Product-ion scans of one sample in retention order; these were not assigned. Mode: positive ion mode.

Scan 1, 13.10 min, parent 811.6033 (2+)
# DOMINANT, >20%
184.0730
# INTERMEDIATE, 5-20%
86.0962; 146.9815
# MINOR, <5%
57.0700; 60.0808; 71.0853; 81.0697; 83.0851; 85.1008; 95.0854; 104.1066; 124.9995; 537.4867; 538.4896; 552.5041; 606.5557; 628.5267

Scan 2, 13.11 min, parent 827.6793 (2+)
# DOMINANT, >20%
184.0729
# INTERMEDIATE, 5-20%
86.0963; 146.9813
# MINOR, <5%
60.0809; 81.0697; 95.0854; 101.8432; 120.9666; 124.2618; 124.9997; 137.7501; 185.0760; 527.2946; 644.5783; 686.5908

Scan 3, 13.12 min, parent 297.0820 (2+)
# DOMINANT, >20%
283.0296; 299.0608
# INTERMEDIATE, 5-20%
281.0499
# MINOR, <5%
73.0466; 91.0572; 225.0421; 265.0184; 266.9980

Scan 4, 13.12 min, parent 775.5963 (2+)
# DOMINANT, >20%
184.0731; 634.5739
# INTERMEDIATE, 5-20%
67.0543; 69.0698; 81.0699; 83.0854; 86.0963; 95.0853; 97.1011; 109.1010; 135.1166; 185.0768
# MINOR, <5%
55.0544; 57.0700; 71.0854; 74.0961; 85.1007; 93.0695; 107.0853; 120.9657; 121.1007; 123.1167; 124.9998; 149.1319; 212.9844; 265.2521; 293.2837; 337.8478

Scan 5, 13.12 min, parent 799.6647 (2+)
# DOMINANT, >20%
184.0730
# INTERMEDIATE, 5-20%
86.0962
# MINOR, <5%
60.0808; 104.1066; 120.9656; 124.9997; 164.0076; 185.0766; 658.5735

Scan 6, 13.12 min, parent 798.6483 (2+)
# DOMINANT, >20%
184.0729
# INTERMEDIATE, 5-20%
86.0962
# MINOR, <5%
57.0699; 60.0809; 67.0542; 69.0697; 77.5310; 79.0537; 81.0697; 83.0852; 95.0854; 104.1071; 120.9659; 124.9371; 124.9995; 135.1163; 146.9812; 164.0083; 167.9795; 174.6487; 185.0763; 203.1777; 370.3366; 371.3400; 410.6574; 484.1895; 657.5665; 833.6569

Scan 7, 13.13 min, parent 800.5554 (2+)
# DOMINANT, >20%
184.0730
# INTERMEDIATE, 5-20%
86.0962; 120.9658; 185.0767
# MINOR, <5%
57.0699; 60.0807; 67.0541; 81.0696; 91.9986; 93.0696; 95.0854; 124.9995; 145.9971; 164.0077; 167.9792; 264.2680; 373.3493; 489.2373; 659.5492; 757.5077

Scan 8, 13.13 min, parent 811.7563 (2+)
# DOMINANT, >20%
184.0730
# INTERMEDIATE, 5-20%
86.0962; 146.9818
# MINOR, <5%
57.0699; 60.0807; 67.0541; 71.0855; 81.0697; 83.0853; 85.1011; 91.9976; 95.0854; 109.1010; 124.9996; 239.2358; 537.4857; 538.4905; 551.5032; 552.5049; 606.5506; 628.5331

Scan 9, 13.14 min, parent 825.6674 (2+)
# DOMINANT, >20%
184.0731
# INTERMEDIATE, 5-20%
86.0963; 146.9818; 642.5814
# MINOR, <5%
60.0807; 66.2721; 67.4239; 74.2711; 83.0854; 93.7835; 124.9994; 144.4618; 167.9792; 185.0755; 207.9989; 208.8372; 248.0766; 355.4610; 680.4548; 684.5804; 698.0138; 766.5676; 772.9621; 825.6685

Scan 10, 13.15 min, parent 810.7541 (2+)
# DOMINANT, >20%
57.0700; 71.0854; 81.0698; 83.0853; 85.1010; 86.0962; 95.0853; 109.1010; 146.9815; 184.0732; 537.4863; 551.5009; 627.5247
# INTERMEDIATE, 5-20%
67.0542; 69.0699; 91.9987; 97.1012; 111.1169; 120.9654; 123.1165; 137.1321; 185.0763; 207.9976; 239.2363; 264.2666; 523.4738; 565.5167; 605.5468

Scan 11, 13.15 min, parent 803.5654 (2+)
# DOMINANT, >20%
184.0730
# INTERMEDIATE, 5-20%
86.0962
# MINOR, <5%
60.0809; 95.0853; 104.1067; 120.9658; 124.9995; 164.0080; 185.0767; 186.0774; 662.5547; 760.5295

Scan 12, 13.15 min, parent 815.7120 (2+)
# DOMINANT, >20%
184.0730
# INTERMEDIATE, 5-20%
86.0962; 185.0766
# MINOR, <5%
60.0808; 124.9996; 146.9813; 207.9984; 815.7024

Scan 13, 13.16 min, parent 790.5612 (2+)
# DOMINANT, >20%
184.0730; 605.5479
# INTERMEDIATE, 5-20%
86.0962; 95.0854; 97.1011; 185.0769; 264.2680
# MINOR, <5%
55.0543; 57.0700; 67.0541; 69.0698; 71.0856; 81.0697; 83.0853; 85.1009; 93.0699; 109.1009; 111.1168; 120.9658; 121.1007; 123.1163; 124.9997; 135.1168; 164.0077; 186.0773; 252.2673; 352.2842; 604.5897

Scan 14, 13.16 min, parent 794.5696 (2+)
# DOMINANT, >20%
184.0730
# INTERMEDIATE, 5-20%
86.0960; 95.0854; 120.9660; 164.0079; 185.0763; 609.5569; 631.5636; 653.5480
# MINOR, <5%
57.0699; 67.0541; 69.0698; 71.0853; 81.0697; 83.0854; 85.1008; 93.0695; 97.1013; 104.1066; 109.1007; 121.1007; 124.9996; 146.9810; 264.2669; 400.4195; 523.4702; 549.4846; 814.0441

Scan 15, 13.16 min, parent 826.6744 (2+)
# DOMINANT, >20%
184.0730
# INTERMEDIATE, 5-20%
86.0961; 146.9814; 185.0764
# MINOR, <5%
60.0807; 61.6214; 77.2378; 107.8564; 111.0909; 124.9995; 133.9423; 148.8786; 156.0956; 167.9793; 203.3828; 288.1833; 397.6495; 643.5860; 715.2152

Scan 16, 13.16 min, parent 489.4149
# DOMINANT, >20%
62.0096; 80.0631; 106.1145; 124.9014; 185.0297; 231.0388

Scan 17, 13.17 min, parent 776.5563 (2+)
# DOMINANT, >20%
120.9658; 164.0079; 184.0730; 635.5801
# INTERMEDIATE, 5-20%
57.0699; 67.0541; 69.0698; 71.0855; 81.0698; 83.0853; 86.0963; 95.0854; 97.1010; 109.1009; 121.1010; 124.9994; 185.0757; 733.5102
# MINOR, <5%
79.0541; 89.6278; 93.0692; 135.1163; 176.9921; 307.2989; 362.7279; 450.4733; 465.2388; 493.2687

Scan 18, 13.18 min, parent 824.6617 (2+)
# DOMINANT, >20%
184.0730
# INTERMEDIATE, 5-20%
86.0963; 146.9812; 185.0765; 641.5877
# MINOR, <5%
69.0334; 78.6904; 83.9882; 91.9909; 95.0852; 97.1011; 110.3475; 111.9392; 124.9997; 154.1176; 155.0702; 160.3710; 173.8403; 180.8596; 207.9973; 290.7767; 294.2579; 312.9472; 726.5409; 735.3441

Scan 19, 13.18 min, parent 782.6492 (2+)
# DOMINANT, >20%
184.0727; 264.2677
# INTERMEDIATE, 5-20%
57.0699; 67.0541; 69.0698; 71.0853; 79.0540; 81.0696; 86.0963; 93.0699; 95.0854; 97.1007; 109.1012; 119.0850; 120.9661; 121.1012; 146.9810; 164.0079; 252.2676; 282.2774; 295.3185; 390.2972; 391.3012; 392.2896; 602.5865
# MINOR, <5%
83.0852; 107.0853; 236.2373

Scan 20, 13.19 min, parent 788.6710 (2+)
# DOMINANT, >20%
184.0729
# INTERMEDIATE, 5-20%
86.0962; 264.2681
# MINOR, <5%
60.0808; 120.9658; 124.9996; 185.0762; 252.2677; 603.5316

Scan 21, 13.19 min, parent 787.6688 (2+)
# DOMINANT, >20%
184.0730
# INTERMEDIATE, 5-20%
86.0963
# MINOR, <5%
60.0809; 81.0697; 91.0320; 120.9655; 125.0001; 146.9806; 185.0765; 213.1202; 264.2675; 395.0396; 541.2306; 646.6107; 722.7509; 812.9299

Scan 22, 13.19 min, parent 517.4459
# DOMINANT, >20%
65.0945; 117.0526; 171.0134

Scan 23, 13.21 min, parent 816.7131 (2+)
# DOMINANT, >20%
184.0731
# INTERMEDIATE, 5-20%
86.0963; 185.0761
# MINOR, <5%
57.0701; 60.0809; 81.0695; 95.0850; 124.9998; 146.9816; 167.9790; 186.0773; 207.9981; 264.2675; 631.5532; 816.7057

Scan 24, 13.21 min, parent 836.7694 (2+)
# DOMINANT, >20%
81.0697; 86.0962; 95.0853; 97.1011; 146.9814; 184.0732; 653.5453
# INTERMEDIATE, 5-20%
67.0542; 69.0698; 71.0854; 83.0853; 85.1010; 93.0702; 101.7500; 109.1009; 121.1010; 123.1165; 151.1482; 207.9964; 537.4830; 549.4860; 563.4998; 565.5175; 577.5154; 631.5602; 777.5372
# MINOR, <5%
60.4266; 67.9909

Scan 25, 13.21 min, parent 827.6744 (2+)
# DOMINANT, >20%
184.0731
# INTERMEDIATE, 5-20%
86.0961; 91.9983; 146.9817
# MINOR, <5%
58.1976; 83.0859; 85.4628; 88.9411; 93.0699; 95.0856; 109.1006; 124.9998; 134.3101; 164.0080; 185.0771; 305.8023; 385.3625; 644.5971; 686.5856

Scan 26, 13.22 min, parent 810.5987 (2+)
# DOMINANT, >20%
57.0700; 71.0854; 83.0854; 85.1010; 95.0853; 109.1010; 146.9815; 184.0730; 537.4868; 551.5026
# INTERMEDIATE, 5-20%
67.0540; 69.0698; 81.0698; 86.0963; 97.1008; 111.1166; 123.1165; 137.1317; 225.2205; 239.2352; 523.4698; 565.5160; 627.5303
# MINOR, <5%
125.1320; 207.9975; 264.2672; 509.4546; 822.2127

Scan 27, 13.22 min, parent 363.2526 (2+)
# DOMINANT, >20%
57.0700; 149.0231
# MINOR, <5%
50.3059; 55.2761; 58.5194; 59.3379; 60.1838; 68.7495; 71.0530; 80.6662; 81.6302; 81.9000; 91.9913; 98.8238; 99.1167; 113.5254; 121.2305; 167.0336; 217.0630; 300.7355

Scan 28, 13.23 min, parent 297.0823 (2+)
# DOMINANT, >20%
299.0608
# INTERMEDIATE, 5-20%
281.0500; 283.0297
# MINOR, <5%
73.0467; 91.0572; 225.0420; 265.0190; 266.9981

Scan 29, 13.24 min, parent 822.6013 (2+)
# DOMINANT, >20%
184.0729
# INTERMEDIATE, 5-20%
57.0698; 67.0542; 69.0697; 71.0855; 81.0696; 83.0852; 85.1011; 86.0961; 95.0853; 121.1009; 146.9809; 185.0761; 395.3506; 639.5797; 681.5769
# MINOR, <5%
79.0541; 91.0542; 97.1013; 107.0854; 109.1009; 111.1169; 119.0858; 124.9995; 133.1007; 135.1167; 549.4847; 763.5663

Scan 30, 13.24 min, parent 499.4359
# DOMINANT, >20%
171.0135
# INTERMEDIATE, 5-20%
153.0030; 155.0186; 223.1176; 239.1123; 391.3036; 475.3990
# MINOR, <5%
137.0083; 213.0604; 218.2038; 221.1015; 272.7859

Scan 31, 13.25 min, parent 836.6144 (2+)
# DOMINANT, >20%
67.0541; 69.0697; 81.0698; 86.0963; 95.0854; 109.1012; 123.1170; 146.9815; 184.0727; 537.4847; 563.5007; 653.5399
# INTERMEDIATE, 5-20%
71.0854; 83.0855; 85.1008; 91.9907; 97.1010; 120.8743; 135.1173; 172.1432; 207.9974; 253.7357; 264.2668; 327.5182; 549.4847; 577.5148; 591.5308; 631.5630

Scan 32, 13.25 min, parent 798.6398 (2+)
# DOMINANT, >20%
184.0731
# INTERMEDIATE, 5-20%
86.0963; 167.9793; 657.5767
# MINOR, <5%
64.8006; 65.9233; 67.0540; 69.0698; 81.0698; 83.0322; 83.0855; 91.9984; 95.0853; 104.1071; 109.1013; 120.9656; 121.1015; 124.9371; 124.9995; 167.4869; 185.9893; 186.0732; 207.9972; 211.0703; 231.0536; 317.7657; 571.2538; 716.1032

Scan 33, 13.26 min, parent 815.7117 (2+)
# DOMINANT, >20%
184.0730
# INTERMEDIATE, 5-20%
86.0961; 185.0769; 815.7080
# MINOR, <5%
57.0699; 60.0808; 67.0541; 69.0698; 71.0854; 81.0698; 85.1009; 95.0853; 97.1007; 109.1012; 120.9658; 123.1168; 124.9996; 146.9816; 207.9980; 264.2677; 265.2712; 537.4859; 551.4987; 559.4650; 573.4790; 630.5444; 632.5339; 838.8546

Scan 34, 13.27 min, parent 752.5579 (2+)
# DOMINANT, >20%
67.0542; 81.0697; 95.0853; 97.1010; 120.9659; 164.0082; 184.0727
# INTERMEDIATE, 5-20%
57.0700; 60.0443; 69.0333; 69.0698; 71.0855; 79.0540; 83.0854; 91.0536; 93.0695; 109.1011; 121.1007; 129.0540; 307.2974; 314.3170; 361.2697; 441.2354; 589.5556; 611.5376; 701.7322; 709.5064; 752.5559

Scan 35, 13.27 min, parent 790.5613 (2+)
# DOMINANT, >20%
184.0730; 605.5480
# INTERMEDIATE, 5-20%
57.0700; 69.0697; 71.0854; 81.0696; 83.0854; 85.1013; 86.0963; 95.0854; 97.1011; 109.1010; 135.1165; 185.0762
# MINOR, <5%
67.0540; 93.0694; 111.1162; 120.9658; 121.1006; 123.1166; 125.0001; 164.0078; 197.3043; 265.2517; 339.2855; 352.2859; 627.2183; 698.3793

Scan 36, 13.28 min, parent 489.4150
# DOMINANT, >20%
53.0583; 66.3285; 66.4821; 70.8657; 72.4703; 82.8389; 86.2607; 95.6263; 100.2996; 121.2540; 121.7101; 123.0419; 178.5858; 212.5233; 212.5446; 214.7828

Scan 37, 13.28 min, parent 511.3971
# DOMINANT, >20%
70.6967; 79.3953; 88.8386; 91.0780; 173.2489; 196.4276; 317.6686

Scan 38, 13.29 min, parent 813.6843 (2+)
# DOMINANT, >20%
184.0731
# INTERMEDIATE, 5-20%
86.0963; 146.9816; 207.9975
# MINOR, <5%
57.0700; 60.0807; 69.0698; 71.0854; 81.0697; 82.4909; 83.0853; 85.1009; 91.9986; 95.0855; 120.9657; 124.9998; 185.0767; 628.5330; 630.5419

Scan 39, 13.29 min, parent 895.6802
# DOMINANT, >20%
184.0730
# INTERMEDIATE, 5-20%
86.0962
# MINOR, <5%
102.9062; 146.9816; 167.9797; 181.0532; 598.5855

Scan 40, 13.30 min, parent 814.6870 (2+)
# DOMINANT, >20%
184.0730
# INTERMEDIATE, 5-20%
86.0964; 264.2689
# MINOR, <5%
60.0808; 124.9997; 146.9816; 185.0768; 207.9976

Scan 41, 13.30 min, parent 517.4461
# DOMINANT, >20%
53.8973; 57.0699; 61.9429; 70.0327; 123.0419; 143.8189; 171.0142; 195.9235; 346.1545; 405.3561

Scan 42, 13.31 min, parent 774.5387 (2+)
# DOMINANT, >20%
167.9794; 184.0729; 774.5363
# INTERMEDIATE, 5-20%
74.0963; 86.0964; 124.9372; 142.9481; 185.0761; 185.9911; 226.0222; 731.4841
# MINOR, <5%
58.2680; 59.1166; 83.0854; 164.0084; 175.5748; 329.2520

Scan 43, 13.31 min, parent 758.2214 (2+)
# DOMINANT, >20%
73.0468; 91.0575; 167.0554; 184.0730; 239.0938; 299.0610; 344.9755; 359.0274; 366.2974
# INTERMEDIATE, 5-20%
67.0541; 69.0697; 81.0697; 93.0697; 95.0853; 107.0851; 109.1010; 120.9658; 121.1011; 149.0445; 164.0083; 225.0420; 271.2414; 281.0518; 294.3147; 355.0692; 392.2909; 415.0357; 429.0872

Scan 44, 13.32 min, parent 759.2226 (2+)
# DOMINANT, >20%
91.0572; 167.0553; 184.0733; 299.0610; 300.0615; 359.0282; 360.0275
# INTERMEDIATE, 5-20%
73.0466; 81.0697; 86.0963; 93.0696; 95.0853; 109.1012; 120.9660; 149.0445; 164.0083; 168.0560; 225.0421; 226.0416; 239.0941; 240.0958; 281.0504; 285.0098; 344.9755; 356.0684; 366.2986; 415.0356; 416.0362

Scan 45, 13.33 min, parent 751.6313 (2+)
# DOMINANT, >20%
184.0730
# INTERMEDIATE, 5-20%
86.0963
# MINOR, <5%
57.0700; 77.3804; 120.9660; 121.6783; 124.9995; 146.4624; 185.0760; 295.9726; 374.5188; 396.8725; 437.4812; 517.6463; 539.5395; 616.2874; 741.5487

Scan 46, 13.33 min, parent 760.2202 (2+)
# DOMINANT, >20%
184.0731; 299.0609
# INTERMEDIATE, 5-20%
73.0467; 86.0961; 91.0572; 149.0449; 167.0551; 225.0430; 239.0944; 300.0620; 301.0591; 359.0262; 360.0270; 361.0268; 619.5639
# MINOR, <5%
57.0700; 60.0558; 71.0854; 81.0697; 95.0854; 109.1011; 185.0770; 226.0417; 344.9756; 346.9729; 355.0664; 357.0651; 417.0339

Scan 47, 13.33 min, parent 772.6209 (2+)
# DOMINANT, >20%
184.0732
# INTERMEDIATE, 5-20%
86.0962
# MINOR, <5%
57.0699; 60.0807; 71.0853; 81.0695; 85.1010; 95.0853; 109.1009; 124.9997; 185.0775; 504.3515; 572.0074; 584.4064; 631.5616; 784.9477

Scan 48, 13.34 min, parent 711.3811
# DOMINANT, >20%
53.9491; 53.9517; 71.0854; 127.0831; 395.0455; 483.4409

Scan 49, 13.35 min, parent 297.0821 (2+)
# DOMINANT, >20%
283.0298; 299.0609
# INTERMEDIATE, 5-20%
281.0502
# MINOR, <5%
73.0466; 91.0572; 225.0425; 265.0188; 266.9987

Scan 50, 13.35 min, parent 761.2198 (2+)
# DOMINANT, >20%
184.0730
# INTERMEDIATE, 5-20%
60.0557; 86.0963; 91.0573; 167.0555; 185.0761; 299.0611; 300.0614; 301.0575
# MINOR, <5%
57.0699; 73.0467; 81.0697; 95.0851; 120.9661; 124.9995; 149.0448; 168.0561; 225.0425; 239.0943; 302.0595; 346.9731; 359.0268; 360.0272; 361.0245; 362.0252; 417.0348; 619.5645; 620.5698

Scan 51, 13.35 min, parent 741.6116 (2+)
# DOMINANT, >20%
184.0737; 342.2980; 350.3256; 400.3183
# INTERMEDIATE, 5-20%
57.0700; 69.0697; 72.0218; 77.4967; 77.5341; 81.0699; 83.0855; 89.0643; 95.0853; 97.1006; 109.1016; 121.1011; 122.7414; 134.7144; 135.1164; 163.4200; 179.6978; 220.4986; 302.3411; 370.3283; 372.3356; 392.2885; 485.5509; 636.9559

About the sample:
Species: Homo sapiens
Instrument: Thermo Q Exactive Orbitrap
Time: 24 hours
Genotype: wild type
Material: lung cancer cells
Method: reversed phase C18, positive mode
Strain: A549
Sample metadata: chromatography: Reversed phase; Phenomenex Kinetex C18 (150 x 2.1mm,2.6um)
Dataset: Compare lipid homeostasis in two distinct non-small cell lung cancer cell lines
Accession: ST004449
